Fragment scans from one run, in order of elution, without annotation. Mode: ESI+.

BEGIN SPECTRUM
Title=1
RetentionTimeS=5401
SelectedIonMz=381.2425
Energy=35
# m/z (Th),Relative
363.2991,100
362.2588,13
323.3708,6
364.3321,5
321.3295,5
352.6921,5
335.2619,4
293.2048,4
340.2789,4
303.3796,3
345.2822,3
334.1940,3
281.2146,3
308.9792,3
371.8357,3
357.4279,2
339.3291,2
307.1987,2
208.9684,2
END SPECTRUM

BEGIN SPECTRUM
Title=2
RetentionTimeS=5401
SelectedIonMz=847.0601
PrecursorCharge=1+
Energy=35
# m/z (Th),Relative
828.5412,100
628.7435,46
829.5486,44
633.6080,31
439.2471,31
681.3369,30
718.7220,29
741.7343,28
814.2122,27
750.0599,27
831.1573,26
511.3895,26
485.4937,25
550.6436,24
563.4910,23
428.3889,23
801.5179,23
578.3819,22
514.2645,21
524.5535,21
811.3790,21
743.5038,20
746.4178,20
619.6337,20
564.5266,20
344.1574,19
734.9116,18
689.8000,18
597.3853,16
631.7189,16
463.4817,16
497.4151,15
548.6172,15
675.6157,15
819.8541,14
815.2321,14
END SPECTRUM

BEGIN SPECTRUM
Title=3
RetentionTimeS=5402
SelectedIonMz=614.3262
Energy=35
# m/z (Th),Relative
596.2910,100
595.3530,59
567.4103,42
385.4398,20
597.1505,20
557.7325,19
367.3102,19
282.7281,17
283.3452,17
577.3854,17
311.3550,16
540.3166,15
573.1566,14
441.4391,14
509.5382,14
310.0949,12
585.1736,12
389.3932,12
381.3045,11
503.7160,9
477.8167,9
251.2610,9
395.3687,8
501.4551,8
321.2537,8
484.7323,8
479.8984,7
507.4689,7
495.2409,7
555.7055,7
554.8851,7
572.5450,7
331.1942,7
497.5417,7
330.1229,6
223.2561,6
END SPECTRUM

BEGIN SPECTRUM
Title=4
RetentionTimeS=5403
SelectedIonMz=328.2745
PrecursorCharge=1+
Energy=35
# m/z (Th),Relative
310.2572,100
309.2497,30
250.3141,9
282.2492,7
228.0852,6
292.2839,5
213.1225,5
142.9189,5
129.0319,5
249.2669,4
143.9728,4
155.0463,4
214.1193,4
227.1140,3
141.0669,3
297.1975,2
281.2767,2
144.8792,2
111.0864,2
94.9962,2
125.0526,2
END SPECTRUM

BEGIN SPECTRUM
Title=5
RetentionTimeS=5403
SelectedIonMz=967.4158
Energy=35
# m/z (Th),Relative
949.0687,100
950.4163,85
930.6968,35
891.3417,24
579.0941,21
535.0538,20
580.0405,18
948.3181,17
886.8137,16
698.6077,13
932.0954,12
508.2996,11
607.3493,11
865.7257,11
840.6257,10
909.7170,9
507.4096,9
700.3997,9
323.8114,9
493.5518,8
694.7405,7
610.4697,7
717.8139,7
309.2597,7
953.2458,7
713.3956,6
685.5583,6
451.1801,6
486.5073,6
951.2167,6
696.7468,6
870.6138,6
778.8505,5
836.6413,5
624.0504,5
690.6620,5
END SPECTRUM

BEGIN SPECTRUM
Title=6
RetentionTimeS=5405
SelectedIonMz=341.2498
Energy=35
# m/z (Th),Relative
323.2594,100
247.2568,4
305.2755,3
173.0480,3
135.0566,3
187.1145,2
183.1617,2
END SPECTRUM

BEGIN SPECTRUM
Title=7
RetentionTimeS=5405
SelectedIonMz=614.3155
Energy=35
# m/z (Th),Relative
596.4611,100
595.5134,32
597.4468,28
567.7815,26
479.3315,16
425.4692,16
568.9777,15
511.5133,15
554.5607,14
335.2804,13
455.3183,12
555.4415,12
525.3302,12
572.6183,11
321.6556,11
570.2582,10
604.8736,9
213.1535,8
453.2988,8
553.5527,8
579.2345,8
293.3217,8
434.4786,8
539.7179,8
371.2689,8
284.2194,7
573.5138,7
337.2943,7
270.9395,7
585.3287,7
476.3038,6
529.9018,6
509.3469,6
497.4537,6
283.2200,6
374.6757,6
END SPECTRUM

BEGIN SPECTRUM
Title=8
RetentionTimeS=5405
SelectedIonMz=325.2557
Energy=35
# m/z (Th),Relative
269.2026,100
307.3199,36
268.2158,23
247.2357,13
267.2343,5
171.1802,4
143.0177,4
279.1930,3
289.3317,3
213.0646,3
249.2331,3
109.0144,3
157.0861,3
128.9252,3
283.7704,3
121.0621,2
185.0473,2
134.9826,2
212.1648,2
251.2759,2
END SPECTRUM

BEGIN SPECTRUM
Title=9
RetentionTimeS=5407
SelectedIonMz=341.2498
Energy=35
# m/z (Th),Relative
323.2730,100
121.0208,4
247.2903,4
305.2654,4
187.0810,3
172.9708,2
END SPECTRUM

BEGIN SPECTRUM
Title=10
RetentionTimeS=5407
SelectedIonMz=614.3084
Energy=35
# m/z (Th),Relative
596.5382,100
595.4803,90
567.4871,55
555.0527,39
568.5204,33
572.9380,32
597.3007,29
518.1441,29
391.6686,28
525.4188,26
569.5223,25
578.5219,21
585.8079,18
445.2844,17
361.1853,17
527.8223,15
359.4100,15
439.2944,15
499.3866,14
514.3583,14
455.1394,13
353.3654,13
470.6526,13
347.1517,13
604.9787,12
557.1628,12
579.5939,12
425.6870,12
553.8791,12
511.4417,12
526.5483,11
433.9053,11
563.6718,11
588.9131,11
509.5299,11
283.3184,10
END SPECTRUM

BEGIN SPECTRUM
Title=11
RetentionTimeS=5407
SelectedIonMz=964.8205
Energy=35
# m/z (Th),Relative
946.5799,100
864.7715,60
710.4069,51
900.0790,48
507.5164,47
797.1440,46
904.7322,44
774.0160,42
931.9981,37
928.6107,35
721.5378,31
835.2889,31
794.0871,29
945.9202,28
941.0837,28
880.2311,28
711.7600,25
697.7712,25
698.5654,24
897.6030,22
634.8558,21
429.3569,19
667.8923,18
701.8718,18
614.0910,17
918.0751,13
503.3205,12
526.4282,11
796.1188,10
754.8631,10
933.1454,10
947.1981,10
637.7985,9
490.5121,9
910.7012,8
872.4626,7
END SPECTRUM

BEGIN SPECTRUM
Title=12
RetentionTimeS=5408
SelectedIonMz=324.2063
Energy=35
# m/z (Th),Relative
268.1870,100
212.0481,3
END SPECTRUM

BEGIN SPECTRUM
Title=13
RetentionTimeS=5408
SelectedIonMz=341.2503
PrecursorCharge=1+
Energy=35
# m/z (Th),Relative
323.2542,100
305.2521,4
173.1360,3
121.1173,3
143.0804,2
187.0235,2
END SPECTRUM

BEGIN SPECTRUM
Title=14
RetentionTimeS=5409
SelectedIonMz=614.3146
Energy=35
# m/z (Th),Relative
595.4908,100
596.3916,55
597.1895,34
569.2259,20
555.4506,17
578.7971,15
589.4204,14
573.3857,13
243.2180,13
568.2138,11
286.8581,11
570.2042,11
425.3264,11
330.1401,10
530.1060,10
564.3016,10
351.6978,9
522.2356,8
577.4971,8
553.3892,8
533.9461,8
221.0625,8
550.3525,8
347.2266,8
485.4535,8
583.3199,8
457.4766,8
253.1821,7
572.6738,7
179.0383,6
321.1282,6
413.1887,6
585.6844,6
533.3143,6
505.1676,6
346.0612,6
END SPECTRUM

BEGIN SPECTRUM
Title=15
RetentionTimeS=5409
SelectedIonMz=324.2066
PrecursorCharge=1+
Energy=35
# m/z (Th),Relative
268.1758,100
212.1936,3
306.2186,2
END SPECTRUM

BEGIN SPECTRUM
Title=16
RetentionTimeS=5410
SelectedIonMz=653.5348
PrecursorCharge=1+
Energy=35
# m/z (Th),Relative
635.6532,100
634.8365,20
403.3314,6
443.4354,5
479.5219,4
607.4457,4
265.3094,4
323.3235,4
465.3527,3
389.3386,3
611.3184,3
387.2583,3
437.3909,3
616.7842,2
401.2578,2
599.5872,2
574.6625,2
383.3570,2
593.4496,2
423.4274,2
305.0490,2
END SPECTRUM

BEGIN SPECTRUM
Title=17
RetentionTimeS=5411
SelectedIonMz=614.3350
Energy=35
# m/z (Th),Relative
595.6099,100
567.8286,82
596.3218,68
597.2523,53
569.6509,42
573.0506,41
600.7999,24
403.0251,23
605.1827,23
578.1148,23
568.9375,23
555.2903,20
583.6639,19
325.3058,19
537.7651,18
481.5418,17
395.6584,16
251.3086,16
235.1980,16
423.1472,15
553.2933,15
331.1625,15
533.5538,15
264.1898,14
540.3334,14
368.3378,14
570.7247,14
525.8647,14
550.4423,13
517.6934,13
269.9631,12
296.2694,12
464.4531,12
547.0166,11
554.1851,11
470.4239,11
END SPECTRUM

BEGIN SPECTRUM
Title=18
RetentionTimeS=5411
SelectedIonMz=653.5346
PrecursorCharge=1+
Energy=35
# m/z (Th),Relative
635.4901,100
607.1096,5
389.3165,3
406.8740,3
387.3184,3
265.2562,3
481.5034,3
402.8474,2
607.7352,2
219.0986,2
309.2960,2
617.4872,2
443.1065,2
END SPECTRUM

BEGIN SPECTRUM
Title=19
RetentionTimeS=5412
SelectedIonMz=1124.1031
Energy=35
# m/z (Th),Relative
992.6780,100
1080.2847,50
534.9752,43
908.9155,41
778.0836,28
877.8743,27
687.7191,25
343.0303,23
595.3297,23
995.7126,21
593.5250,16
1106.2474,15
1064.4242,14
350.2008,14
375.4243,12
772.5886,10
774.2034,9
841.9402,9
634.8527,9
891.2428,8
892.5033,7
1085.6814,7
END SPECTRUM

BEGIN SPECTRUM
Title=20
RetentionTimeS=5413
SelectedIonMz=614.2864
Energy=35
# m/z (Th),Relative
595.6200,100
596.4297,46
568.0610,34
567.1579,30
471.0092,24
553.5475,19
481.2419,18
465.1689,18
604.8270,17
597.2551,17
565.1209,16
407.3471,15
576.4872,15
572.8666,14
507.5126,14
425.1010,13
541.8724,13
561.3468,13
554.4008,13
293.1387,12
295.0612,11
453.3002,10
555.5732,10
514.3287,10
577.6588,10
557.7054,10
467.1911,9
525.4312,9
523.6302,9
455.1734,9
538.2189,9
541.1335,9
374.9429,8
582.6709,8
531.4275,8
247.2769,8
END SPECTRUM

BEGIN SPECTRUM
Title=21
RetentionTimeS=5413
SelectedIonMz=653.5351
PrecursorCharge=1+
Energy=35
# m/z (Th),Relative
635.7297,100
635.0594,52
595.3209,7
403.3213,6
389.2554,6
636.6576,5
617.1628,5
599.7246,4
387.1872,4
465.3991,4
406.9738,4
323.3962,4
367.2587,3
371.2432,3
443.5421,3
314.9657,3
312.2648,3
624.6747,2
539.5844,2
455.4785,2
535.4730,2
625.5200,2
461.1412,2
610.5212,2
END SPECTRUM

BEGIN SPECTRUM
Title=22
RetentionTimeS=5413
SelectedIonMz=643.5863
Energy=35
# m/z (Th),Relative
625.2757,100
597.3376,25
626.3862,21
634.4721,21
395.3533,15
429.1169,12
425.6552,12
371.3088,11
499.5710,11
497.5262,11
584.8879,11
569.3039,10
257.3148,10
365.1812,9
391.9984,8
235.2032,8
421.3013,8
607.8665,8
391.2075,7
253.2454,7
509.4256,7
279.3094,7
571.6911,6
263.0848,6
280.2320,6
437.3926,6
295.3307,6
360.9094,6
599.8889,5
430.0831,5
489.2941,5
561.6846,5
444.2827,5
443.4237,4
283.1187,4
472.1594,4
END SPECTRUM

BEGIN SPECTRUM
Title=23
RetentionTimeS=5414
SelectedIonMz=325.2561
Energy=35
# m/z (Th),Relative
269.2792,100
307.2149,50
268.3091,34
157.0697,6
171.1134,6
143.1348,6
289.2637,5
213.2169,5
185.1721,4
267.2506,4
249.3117,3
297.3071,3
169.1079,3
135.0760,3
151.1429,3
237.1077,3
195.0779,2
95.0229,2
131.0230,2
164.8151,2
184.0666,2
241.1193,2
209.1789,2
110.9723,2
END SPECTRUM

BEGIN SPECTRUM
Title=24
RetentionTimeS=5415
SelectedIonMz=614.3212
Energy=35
# m/z (Th),Relative
596.3894,100
595.4500,76
567.5742,37
555.4644,33
283.0988,31
570.3962,20
597.5086,20
569.0305,18
509.4843,18
586.5538,17
605.7505,16
466.2894,16
253.2680,16
556.5370,15
305.0775,14
590.9881,13
499.0156,13
413.3978,12
525.4838,10
384.3597,10
335.6868,10
578.4107,9
554.6672,9
327.1960,9
506.0291,9
331.3690,9
594.3823,9
568.2566,8
573.5078,8
557.3467,8
234.2795,8
551.2941,8
484.4974,8
279.2975,8
355.1787,8
460.4141,7
END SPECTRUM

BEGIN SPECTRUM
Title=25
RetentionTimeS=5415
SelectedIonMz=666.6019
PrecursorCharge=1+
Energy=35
# m/z (Th),Relative
648.3821,100
649.3145,38
620.9201,34
657.0598,29
630.1685,29
606.6205,23
548.8115,15
635.4006,12
637.0151,11
465.1669,10
630.9898,10
537.9924,9
623.2266,8
610.0585,8
624.4150,8
642.3039,8
493.7006,8
591.3417,8
370.6624,7
510.7061,7
608.0371,7
622.5803,7
619.7837,7
556.1409,7
584.0158,7
311.2584,6
333.3965,6
592.3519,6
570.6271,6
395.2960,6
477.2692,5
237.2715,5
533.6870,5
515.9317,5
497.4966,4
268.2120,4
END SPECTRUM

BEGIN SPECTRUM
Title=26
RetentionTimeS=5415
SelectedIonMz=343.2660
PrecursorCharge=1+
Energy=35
# m/z (Th),Relative
325.2711,100
324.3270,25
307.2662,7
110.9613,3
249.2532,3
123.1143,3
247.2358,2
175.1691,2
END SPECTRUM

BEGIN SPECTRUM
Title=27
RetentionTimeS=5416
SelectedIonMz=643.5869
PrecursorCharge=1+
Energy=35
# m/z (Th),Relative
625.4568,100
624.7756,55
597.5021,40
555.0765,23
602.7126,20
479.3188,19
586.6088,16
634.8443,16
254.1465,15
614.6481,15
606.8680,15
331.2641,15
569.1354,15
454.1275,14
544.2060,14
612.0351,13
626.4544,12
608.1177,12
555.7972,12
373.1942,11
441.0297,11
232.2336,11
510.1789,10
558.5980,9
433.1158,9
381.4289,9
620.6140,9
299.3739,9
576.8016,9
601.7894,8
424.3600,8
320.8853,8
431.3231,8
383.2059,8
295.2863,8
543.4026,8
END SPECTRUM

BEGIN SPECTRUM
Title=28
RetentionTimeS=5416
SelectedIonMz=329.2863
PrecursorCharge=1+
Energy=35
# m/z (Th),Relative
311.2538,100
252.9541,8
283.2305,8
310.2684,7
297.3563,6
255.2144,6
229.2161,5
251.0824,5
215.1105,4
314.9254,4
199.0330,3
249.0149,3
293.2729,3
137.0498,3
208.8887,3
157.0643,2
185.0397,2
END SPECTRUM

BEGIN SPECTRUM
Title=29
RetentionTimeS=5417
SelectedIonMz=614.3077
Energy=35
# m/z (Th),Relative
595.4889,100
596.3716,62
483.3326,34
597.4742,26
567.5935,24
569.6155,19
568.5242,17
564.9126,16
399.4576,15
499.1629,14
465.4334,14
265.0339,14
544.0132,13
327.0084,12
534.4644,12
520.5647,12
542.7816,10
411.4294,10
572.7568,9
413.3832,9
335.3860,9
283.1456,9
406.7935,8
468.4267,8
255.0121,8
539.4425,8
556.1709,8
441.4620,8
423.4922,7
459.2044,7
267.0111,7
559.7268,7
570.7977,7
410.3963,6
311.2404,6
234.8754,6
END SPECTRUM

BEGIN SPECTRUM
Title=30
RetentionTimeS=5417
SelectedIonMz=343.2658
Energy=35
# m/z (Th),Relative
325.2703,100
324.3350,33
314.3868,13
307.2516,6
301.2506,4
123.0134,4
109.1191,3
315.3569,3
136.9886,3
111.0806,3
247.1068,2
296.7008,2
168.9372,2
121.1397,2
END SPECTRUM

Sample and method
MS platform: LTQ-FT (Thermo Fisher Scientific)
Run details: blank injection
Project: LC-MS analysis of parsley
